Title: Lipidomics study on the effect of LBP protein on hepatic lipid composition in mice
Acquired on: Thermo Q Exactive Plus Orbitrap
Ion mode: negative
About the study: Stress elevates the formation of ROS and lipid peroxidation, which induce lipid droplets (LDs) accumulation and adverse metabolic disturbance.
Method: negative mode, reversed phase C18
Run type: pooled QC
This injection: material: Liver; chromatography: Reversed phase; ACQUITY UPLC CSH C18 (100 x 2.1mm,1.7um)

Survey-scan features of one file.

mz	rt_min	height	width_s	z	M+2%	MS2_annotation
782.4955	9.15	2.1e6	7	1	-	C40H74NNaO10P-
1498.0843	9.15	1.8e6	7	1	45
1462.0263	9.15	1.7e6	6	1	-
1480.0379	9.15	1.5e6	8	1	-
899.5656	9.18	2.1e6	7	1	16	PI 39:4, C48H85O13P [M-H]-
575.5392	9.20	5.6e6	6	1	8
776.5238	9.22	3.1e7	5	1	14
840.5764	9.22	2.3e7	6	1	15
568.4950	9.24	2.0e7	5	1	7	C34H66NO5-
772.5290	9.24	1.5e7	7	-	-	C45H76NO7P [M-H]-
866.5923	9.24	1.6e6	8	1	-	PC 39:5, C47H84NO8P [M+HCOO]-
740.5239	9.26	1.7e8	7	1	12
1482.0529	9.26	2.2e6	5	1	40	C82H151N2O16P2-
808.5117	9.26	1.6e6	8	1	-	C42H76NNaO10P-
761.5353	9.31	1.8e6	8	-	-	PG 35:1, C41H79O10P [M-H]-
812.5814	9.33	1.0e7	7	1	14	C44H82NO7P [M+HCOO]-
748.5281	9.35	4.3e6	7	1	12	C43H76NO7P [M-H]-
752.5243	9.35	3.6e6	7	1	-	PE 37:4, C42H76NO8P [M-H]-
838.5972	9.37	1.1e7	7	1	12	C46H84NO7P [M+HCOO]-
764.5238	9.40	5.6e7	9	1	-	PE 38:5, C43H76NO8P [M-H]-
816.5767	9.40	3.1e7	5	1	14	PC 35:2, C43H82NO8P [M+HCOO]-
887.5657	9.42	1.9e6	7	1	19	PI 38:3, C47H85O13P [M-H]-
856.5987	9.44	1.6e6	8	-	-
878.5918	9.46	3.1e8	8	1	17	C48H84NO8P [M+HCOO]-
1712.1847	9.46	6.6e6	5	1	66
219.6480	9.46	3.6e6	8	2	-
219.8987	9.46	1.9e6	8	-	-
946.5802	9.46	1.9e6	9	1	21	C50H86NNaO12P-
952.5928	9.46	1.6e6	8	1	21
219.6549	9.46	1.5e6	8	2	-
904.6081	9.48	2.1e6	8	1	19
722.5135	9.51	1.0e8	7	1	11	C41H74NO7P [M-H]-
1556.1066	9.51	1.7e6	7	1	57
922.5823	9.53	1.2e7	7	1	18	C48H86NNaO12P-
788.5818	9.53	1.8e6	7	1	9
752.5237	9.55	4.8e7	5	1	11
748.5291	9.55	3.9e7	8	1	14	C43H76NO7P [M-H]-
766.5390	9.55	9.7e6	7	1	11
778.5606	9.62	1.7e8	6	1	12
775.5979	9.62	3.2e7	7	1	12	SM 36:1;O2, C41H83N2O6P [M+HCOO]-
1512.1201	9.62	2.7e6	5	1	38
846.5484	9.62	1.7e6	6	1	15
718.5392	9.62	1.5e6	6	1	11
774.5452	9.64	3.1e6	12	1	-
1538.1371	9.66	2.0e6	8	1	44
818.5707	9.68	2.8e6	7	1	16	C47H82NO8P [M-H]-
872.5635	9.68	2.6e6	8	1	14
804.5760	9.71	4.4e8	6	1	14
1564.1531	9.71	1.3e7	5	1	51
201.1440	9.71	5.1e6	6	2	-
744.5556	9.71	3.4e6	6	1	-
201.3948	9.71	2.5e6	6	-	-
201.1500	9.71	2.1e6	6	-	-
728.5241	9.73	9.6e6	6	1	13	PE 35:2, C40H76NO8P [M-H]-
698.5132	9.73	6.4e6	5	1	-	C39H74NO7P [M-H]-
760.5295	9.73	2.5e6	5	1	-	C44H76NO7P [M-H]-
1614.1685	9.75	8.3e6	6	1	54
922.5793	9.77	1.4e6	13	-	-	C48H86NNaO12P-
854.5919	9.79	3.8e8	8	1	15	PC 38:4, C46H84NO8P [M+HCOO]-
1664.1848	9.79	8.6e6	5	1	55
213.6479	9.79	4.4e6	8	2	-
213.8987	9.79	2.3e6	8	-	-
213.6546	9.79	1.8e6	8	2	-
1600.1317	9.81	1.3e7	6	1	54
928.5918	9.81	2.9e6	5	1	-
790.5396	9.83	5.8e8	8	1	14	C45H78NO8P [M-H]-
1582.0854	9.83	1.2e7	5	1	52
880.6073	9.83	1.0e7	8	1	17
1550.1159	9.83	2.6e6	8	1	45
582.5107	9.85	2.4e8	5	1	8	C35H68NO5-
816.5545	9.85	5.0e6	6	1	19	PE 42:7, C47H80NO8P [M-H]-
1328.0498	9.85	4.9e6	6	1	50
536.5049	9.85	4.5e6	6	1	-
898.5818	9.88	1.2e7	6	1	14
775.5507	9.88	6.3e6	8	1	15	PG 36:1, C42H81O10P [M-H]-
572.4822	9.88	3.1e6	6	1	29
599.5013	9.88	1.5e6	6	-	-
650.4977	9.88	1.5e6	6	1	-
858.5270	9.90	1.6e6	9	1	-
736.5295	9.92	1.6e6	7	1	-
1576.1328	9.94	2.5e6	7	1	60
1640.1848	9.94	1.5e6	7	1	73
748.5288	9.97	5.2e6	8	1	-	C43H76NO7P [M-H]-
830.5919	9.99	4.9e8	8	1	15	PC 36:2, C44H84NO8P [M+HCOO]-
1616.1842	9.99	1.6e7	5	1	50
207.6479	9.99	5.4e6	8	2	-
770.5701	9.99	3.3e6	8	1	-
207.8987	9.99	2.7e6	8	-	-
207.6542	9.99	2.4e6	8	2	-
690.5090	9.99	1.7e6	8	1	-	PE 32:0, C37H74NO8P [M-H]-
794.5730	10.01	1.7e6	8	-	-	C45H81NO8P-
608.5266	10.03	5.1e6	6	1	8	C37H70NO5-
724.5289	10.03	2.2e6	5	1	15
892.6067	10.05	3.2e6	7	1	20
774.5459	10.05	1.6e6	7	-	-
716.5240	10.07	5.2e7	7	1	10	PE 34:1, C39H76NO8P [M-H]-
874.5825	10.07	2.1e6	8	1	21	C46H85NO12P-
772.5937	10.07	1.6e6	5	1	-
777.6134	10.07	1.6e6	5	1	-	C42H86N2O8P-
1552.1306	10.10	3.3e6	8	1	60
736.5305	10.10	3.2e6	6	1	-
834.5282	10.12	3.8e6	15	1	-
766.5391	10.16	9.6e8	9	1	13
1534.0853	10.16	3.5e7	8	1	51
1560.0997	10.18	2.6e6	5	1	39
792.5546	10.21	3.6e7	6	1	13
866.4630	10.21	1.8e6	11	1	-
880.6080	10.23	1.8e7	7	1	15
1480.8894	10.23	2.3e6	7	1	37
789.6147	10.25	2.4e6	6	1	-	SM 37:1;O2, C42H85N2O6P [M+HCOO]-
856.6075	10.27	4.0e7	7	1	14	PC 38:3, C46H86NO8P [M+HCOO]-
1454.8741	10.27	2.8e6	6	1	39
584.5264	10.30	1.4e7	7	1	7
818.5931	10.30	6.7e6	8	1	15
1510.0843	10.32	3.1e6	7	1	54
742.5395	10.34	3.6e8	8	1	12
774.5445	10.34	3.2e7	8	1	-
1486.0857	10.34	8.1e6	5	1	41
810.5282	10.34	3.5e6	15	1	16
1518.0900	10.34	1.5e6	5	1	51
750.5444	10.36	2.0e7	8	1	-
804.5537	10.36	1.1e7	7	1	14	PE 41:6, C46H80NO8P [M-H]-
868.6075	10.36	7.3e6	7	1	18	PC 39:4, C47H86NO8P [M+HCOO]-
764.5819	10.36	5.7e6	8	1	-
790.5971	10.41	9.6e6	8	1	14
888.6249	10.41	1.9e6	5	1	24
729.5129	10.43	3.3e6	7	1	20
628.5526	10.43	3.1e6	5	1	9	C37H74NO6-
862.6087	10.45	1.5e6	5	1	19
596.5265	10.47	2.3e7	5	1	9	C36H70NO5-
586.4981	10.47	2.4e6	5	1	31
780.5552	10.50	2.1e7	8	1	14
776.5594	10.50	1.1e7	12	1	18	C45H79NO7P-
840.6129	10.50	4.3e6	7	1	12	C46H86NO7P [M+HCOO]-
755.5284	10.50	3.7e6	7	1	11
701.4919	10.50	1.6e6	7	1	38
752.5589	10.52	4.7e6	7	1	11
792.5551	10.54	6.7e7	7	1	15
860.5425	10.54	1.8e6	7	1	18	C46H80NNaO10P-
804.5770	10.54	1.8e6	20	-	-
844.6077	10.56	1.1e7	8	1	16	PC 37:2, C45H86NO8P [M+HCOO]-
882.6235	10.58	9.5e6	7	1	16
768.5548	10.61	4.6e7	7	1	13
836.5425	10.61	1.6e6	5	1	18	C44H80NNaO10P-
730.5400	10.63	3.0e6	8	1	13	PE 35:1, C40H78NO8P [M-H]-
700.5291	10.65	9.1e6	7	1	-	C39H76NO7P [M-H]-
750.5446	10.68	8.0e7	7	1	13	C43H77NO7P-
780.5552	10.68	2.8e7	7	1	13
776.5603	10.68	1.2e7	7	1	-	C45H79NO7P-
818.5325	10.68	2.0e6	7	1	11	C44H78NNaO9P-
686.5734	10.70	2.2e6	7	1	10	C43H76NO5-
806.5923	10.77	3.6e7	7	1	13
829.6450	10.79	1.2e7	5	1	14	C46H90N2O8P-
1468.8898	10.79	2.0e6	5	1	35
705.5127	10.79	1.5e6	7	1	10
803.6290	10.81	2.9e7	7	1	13	SM 38:1;O2, C43H87N2O6P [M+HCOO]-
702.5444	10.81	1.6e6	7	1	9
731.5275	10.83	1.6e6	5	1	13
832.6078	10.86	1.0e8	8	1	14
752.5593	10.86	9.1e6	8	1	13
900.5948	10.86	2.3e6	9	1	18
778.5750	10.86	2.3e6	7	1	-
756.5551	10.88	7.6e6	7	1	13	PE 37:2, C42H80NO8P [M-H]-
794.5711	10.90	4.7e7	7	1	14
726.5448	10.90	1.0e7	7	1	-	C41H78NO7P [M-H]-
855.6600	10.92	3.8e7	7	1	16	SM 42:3;O2, C47H91N2O6P [M+HCOO]-
1185.7357	10.92	6.8e6	27	1	-
818.5713	10.92	3.7e6	7	1	-
882.6232	10.92	3.1e6	8	1	-	PC 40:4, C48H88NO8P [M+HCOO]-
768.5544	10.95	8.4e6	10	1	-
829.6450	10.97	6.8e6	7	1	13	C46H90N2O8P-
858.6235	10.99	7.6e6	13	1	16	PC 38:2, C46H88NO8P [M+HCOO]-
820.5853	11.02	1.6e6	7	-	-
681.5124	11.04	9.0e6	6	1	10
637.5062	11.04	4.1e6	6	1	-
680.5152	11.04	2.2e6	6	-	-
762.5082	11.04	2.1e6	16	1	-	PE 38:6, C43H74NO8P [M-H]-
764.5606	11.04	2.0e6	6	1	-
627.4776	11.04	1.5e6	5	1	32
728.5601	11.06	6.8e6	6	1	13	PE O-36:2, C41H80NO7P [M-H]-
610.5413	11.08	4.5e8	6	1	10	C37H72NO5-
600.5139	11.08	3.1e7	6	1	33
776.5605	11.08	1.2e7	6	1	16	C45H80NO7P [M-H]-
564.5366	11.08	1.1e7	5	1	8
627.5324	11.08	7.3e6	6	1	7
678.5296	11.08	1.5e6	6	1	-
718.5397	11.10	1.2e7	6	1	13	PE 34:0, C39H78NO8P [M-H]-
663.5212	11.12	6.3e6	6	1	10
806.5688	11.12	1.8e6	5	1	14	C46H82NO8P [M-H]-
707.5285	11.14	9.1e6	9	1	11
653.4925	11.14	2.2e6	8	1	35
706.5314	11.14	2.1e6	9	-	-
752.5600	11.17	6.5e6	8	1	14	C43H80NO7P [M-H]-
744.5553	11.19	9.6e7	8	1	12
770.5709	11.19	7.5e6	14	1	13	PE 38:2, C43H82NO8P [M-H]-
812.5428	11.19	3.4e6	8	1	13
265.1478	11.19	1.6e6	21	-	-
820.5859	11.21	3.2e6	8	1	13	PE 42:5, C47H84NO8P [M-H]-
636.5579	11.23	1.5e7	7	1	9	C39H74NO5-
662.5737	11.23	1.2e7	7	1	11	C41H76NO5-
800.6262	11.23	4.9e6	5	1	14	C45H86NO10-
626.5292	11.23	3.6e6	5	-	-
653.5482	11.23	2.8e6	7	1	14
652.5449	11.23	2.7e6	7	-	-
790.5973	11.23	2.4e6	5	1	39
764.5598	11.23	1.8e6	7	1	-
794.5710	11.25	1.9e7	7	1	14
1482.9052	11.30	4.0e6	7	1	41
843.6606	11.35	1.4e7	7	1	15	SM 41:2;O2, C46H91N2O6P [M+HCOO]-
688.5889	11.35	9.0e6	7	1	12
852.6573	11.35	3.5e6	7	1	18	C49H90NO10-
875.6864	11.35	2.0e6	6	1	18
678.5602	11.35	1.8e6	7	-	-
828.5927	11.39	1.6e6	7	1	-
849.6708	11.39	1.5e6	7	1	13	C46H94N2O9P-
817.6448	11.42	1.2e7	7	1	14	C45H90N2O8P-
846.6236	11.42	1.5e6	10	1	16	PC 37:1, C45H88NO8P [M+HCOO]-
802.5759	11.44	1.3e7	7	1	19
778.5762	11.46	1.4e7	7	1	14	C45H81NO7P-
890.6402	11.46	2.0e6	7	1	-
612.5577	11.49	1.0e7	7	1	9
602.5294	11.49	2.4e6	6	1	35
792.6132	11.51	2.1e6	8	1	12
804.5922	11.63	3.8e6	6	1	16	C47H83NO7P-
868.6443	11.63	1.5e6	7	1	14
1187.7502	11.65	3.1e6	27	1	27
780.5916	11.65	3.0e6	6	1	16
641.5481	11.65	2.5e6	7	1	9
650.5739	11.65	2.1e6	6	1	-	C40H76NO5-
624.5577	11.67	1.3e7	7	1	9	C38H74NO5-
614.5290	11.67	4.3e6	7	1	32
872.6837	11.74	1.5e6	7	1	17	C49H94NO11-
778.5761	11.79	1.4e7	7	1	-	C45H82NO7P [M-H]-
728.5605	11.79	6.1e6	8	1	-	C41H79NO7P-
676.5889	11.79	4.7e6	7	1	11	C42H78NO5-
666.5606	11.79	1.6e6	7	1	36
650.5738	11.82	2.4e6	7	1	11	C40H76NO5-
814.6420	11.82	2.2e6	6	1	15	C46H88NO10-
1016.7270	11.84	5.7e6	7	1	23	C55H102NO15-
834.6239	11.86	2.4e6	7	1	17	PC 36:0, C44H88NO8P [M+HCOO]-
860.6382	11.86	1.9e6	12	1	-
857.6753	11.88	2.6e8	7	1	16	C48H94N2O8P-
1670.3526	11.88	5.3e6	6	1	66
925.6639	11.88	5.1e6	8	1	19	C49H95N2NaO10P-
797.6518	11.88	3.4e6	8	1	16
214.4188	11.88	2.9e6	7	2	-
214.6696	11.88	1.5e6	7	-	-
990.7110	11.93	4.1e6	7	1	20	C53H100NO15-
1644.3369	11.93	2.5e6	7	1	59
733.5441	11.93	2.1e6	7	1	10
726.6258	11.93	1.9e6	5	1	11	C43H84NO7-
831.6602	11.95	1.8e8	7	1	15
771.6363	11.95	2.9e6	7	1	11
1618.3202	11.95	2.2e6	7	1	55
730.5757	11.95	2.1e6	7	1	-
207.9150	11.95	2.0e6	7	2	-
689.5364	11.95	1.9e6	7	1	-
780.5916	11.98	8.6e6	7	1	13	C45H83NO7P-
683.5282	11.98	7.0e6	7	1	10
899.6476	11.98	3.5e6	11	1	16
682.5317	11.98	1.6e6	8	-	-
754.5759	12.02	4.9e6	7	1	-	C43H81NO7P-
709.5441	12.04	8.1e6	7	1	12
844.6523	12.04	7.7e6	7	1	16	C47H90NO11-
665.5370	12.04	2.4e6	7	1	11
708.5474	12.04	1.8e6	8	-	-
265.1478	12.04	1.7e6	19	-	-
638.5735	12.07	5.0e6	7	1	10
626.5735	12.07	2.8e6	5	1	10	C38H76NO5-
293.1758	12.07	2.5e6	20	-	-	C17H25O4-
769.6234	12.11	4.6e6	7	1	-
696.6153	12.16	2.4e6	6	1	10
756.5915	12.18	2.9e6	7	1	-	C43H84NO7P [M-H]-
743.6080	12.18	1.7e6	7	1	15	C42H84N2O6P-
664.5888	12.20	1.1e8	6	1	12	C41H78NO5-
654.5606	12.20	1.6e7	6	-	-
655.5640	12.20	1.2e7	7	1	23
772.5866	12.20	8.2e6	7	1	13	PE 38:1, C43H84NO8P [M-H]-
681.5790	12.20	5.6e6	7	-	-
746.5711	12.20	2.1e6	6	1	-
732.5768	12.20	2.0e6	7	1	-
618.5832	12.20	1.9e6	6	1	-
778.5663	12.20	1.6e6	7	1	-
638.5732	12.23	1.2e8	6	1	11
628.5449	12.23	2.0e7	6	1	32
592.5680	12.23	2.4e6	6	1	-
527.4470	12.23	1.6e6	6	1	-
677.5842	12.23	1.5e6	7	1	-
706.5607	12.25	3.3e6	7	1	-
752.5506	12.25	3.0e6	5	1	20
854.6731	12.27	3.2e7	7	1	18	C49H92NO10-
844.6446	12.27	3.8e6	7	1	39
922.6610	12.27	3.6e6	5	1	19
680.5762	12.31	1.1e7	8	-	-
859.6907	12.31	7.0e6	6	1	16
707.5946	12.31	6.4e6	8	1	11
758.5920	12.31	4.8e6	8	1	15	C44H81NNaO7-
804.5819	12.31	4.5e6	8	1	20
682.5749	12.31	4.4e6	9	1	7
644.5990	12.31	2.3e6	7	1	12
690.6042	12.33	1.6e8	7	1	12	C43H80NO5-
828.6578	12.33	2.3e7	7	1	16
896.6439	12.36	2.3e6	7	1	13
818.6294	12.36	1.5e6	8	1	43
664.5891	12.38	4.2e7	7	1	12	C41H78NO5-
833.6757	12.38	3.9e6	8	1	15	SM 40:0;O2, C45H93N2O6P [M+HCOO]-
654.5606	12.40	4.6e6	7	1	37
732.5767	12.40	2.3e6	7	1	13
778.5663	12.40	2.2e6	7	1	19
871.6917	12.43	4.0e6	7	1	17
1004.7269	12.45	2.4e6	5	1	24	C54H102NO15-
877.7022	12.49	2.1e6	8	1	15
845.6755	12.52	8.5e7	8	1	15	C46H93N2O6P [M+HCOO]-
913.6636	12.52	4.3e6	10	1	17
640.5891	12.63	4.2e6	5	1	10	C39H78NO5-
700.6021	12.68	1.5e6	7	1	38
710.6309	12.70	6.8e6	7	1	13	C43H84NO6-
678.6042	12.73	5.1e7	7	1	12	C42H80NO5-
668.5764	12.73	8.3e6	7	1	34
692.6201	12.73	4.3e6	6	1	11	C43H82NO5-
695.5947	12.73	4.0e6	7	1	14
746.5923	12.73	3.8e6	7	1	14	C43H81NNaO7-
792.5822	12.75	4.3e6	7	1	20
684.6152	12.75	3.3e6	5	1	10	C41H82NO6-
652.5890	12.79	2.8e7	7	1	11
642.5606	12.79	5.1e6	7	1	35
766.5683	12.82	2.8e6	7	1	20
720.5764	12.82	2.5e6	7	1	10
842.6732	12.86	1.5e7	7	1	17	C48H92NO10-
832.6451	12.86	1.5e6	6	1	44
704.6211	12.86	1.4e6	7	1	13	C44H82NO5-
910.6609	12.89	2.0e6	7	1	18
847.6911	12.91	1.9e6	8	1	13	C47H96N2O8P-
678.6044	12.93	3.2e7	7	1	12	C42H80NO5-
668.5763	12.93	7.0e6	5	-	-
695.5946	12.93	3.9e6	5	1	11
670.5749	12.93	2.5e6	5	1	11
746.5922	12.93	2.1e6	7	1	13	C43H81NNaO7-
1018.7426	12.96	6.0e6	6	1	23	C55H104NO15-
685.5439	12.98	2.0e6	5	1	-
859.6910	13.02	1.4e8	7	1	16
927.6795	13.02	5.4e6	12	1	15	C49H97N2NaO10P-
1674.3840	13.02	2.5e6	7	1	57
799.6670	13.02	1.8e6	7	1	14
214.9228	13.02	1.6e6	7	2	-
872.6834	13.12	5.3e6	7	1	14	C49H94NO11-
760.6074	13.23	6.3e6	8	1	14	C44H83NNaO7-
731.6297	13.23	1.5e6	9	1	-
692.6196	13.25	6.6e8	6	1	12	C43H82NO5-
682.5922	13.25	2.2e7	8	1	41
646.6146	13.25	9.2e6	6	1	13	C42H80NO3-
709.6102	13.25	8.8e6	8	1	11
806.5977	13.25	5.1e6	8	1	28
1340.2410	13.25	4.0e6	5	1	47
698.6298	13.28	2.3e6	6	1	-	C42H84NO6-
666.6044	13.32	2.9e8	6	1	11	C41H80NO5-
656.5765	13.34	1.6e7	8	1	33
734.5922	13.34	4.6e6	8	1	10
620.5992	13.34	4.2e6	6	1	13
780.5819	13.34	4.2e6	10	1	20
856.6887	13.38	2.9e7	7	1	17	C49H94NO10-
924.6766	13.38	3.5e6	7	1	18	C50H95NNaO12-
846.6599	13.40	1.8e6	7	1	46
861.7062	13.43	3.3e6	8	1	16	C48H98N2O8P-
873.7073	13.56	6.7e6	8	1	16
694.6350	13.63	2.5e7	7	1	12	C43H84NO5-
684.6076	13.63	5.8e6	5	1	36
711.6261	13.63	2.4e6	5	1	10
680.6202	13.68	1.7e7	6	1	-	C42H82NO5-
670.5923	13.68	5.2e6	6	1	35
668.6206	13.70	1.0e7	7	1	11	C41H82NO5-
658.5925	13.70	2.5e6	7	1	36
706.6360	13.75	1.1e7	7	1	12	C44H84NO5-
696.6077	13.75	2.6e6	6	-	-
712.6464	13.80	4.5e6	6	1	11	C43H86NO6-
794.5975	13.82	7.5e6	10	1	22
680.6197	13.84	1.9e8	6	1	12	C42H82NO5-
670.5923	13.84	1.8e7	8	1	35
697.6102	13.84	8.0e6	8	1	13
748.6074	13.84	6.3e6	10	1	11
634.6148	13.84	2.6e6	6	1	13	C41H80NO3-
682.6360	14.19	4.2e6	6	1	12	C42H84NO5-
720.6520	14.24	3.1e6	6	1	13	C45H86NO5-
808.6135	14.31	6.8e6	11	1	21
694.6354	14.33	3.6e8	7	1	12	C43H84NO5-
684.6077	14.33	2.1e7	10	1	35
711.6258	14.33	8.3e6	10	1	13
762.6234	14.33	6.6e6	10	1	12
648.6305	14.33	4.7e6	7	1	12
1344.2725	14.33	2.3e6	5	1	42
708.6514	14.63	7.8e6	6	1	13	C44H86NO5-
698.6230	14.63	1.9e6	7	-	-
696.6514	14.66	9.6e6	6	1	11	Cer 42:0;O2, C42H85NO3 [M+HCOO]-
686.6238	14.66	2.2e6	6	1	39
708.6515	14.77	1.1e7	7	1	13	C44H86NO5-
698.6231	14.77	2.9e6	7	1	36
1495.9647	14.77	2.3e6	11	1	48
725.6418	14.77	1.4e6	7	1	13
1471.9603	14.97	2.1e6	23	1	-
1421.9494	14.99	8.7e6	9	1	43
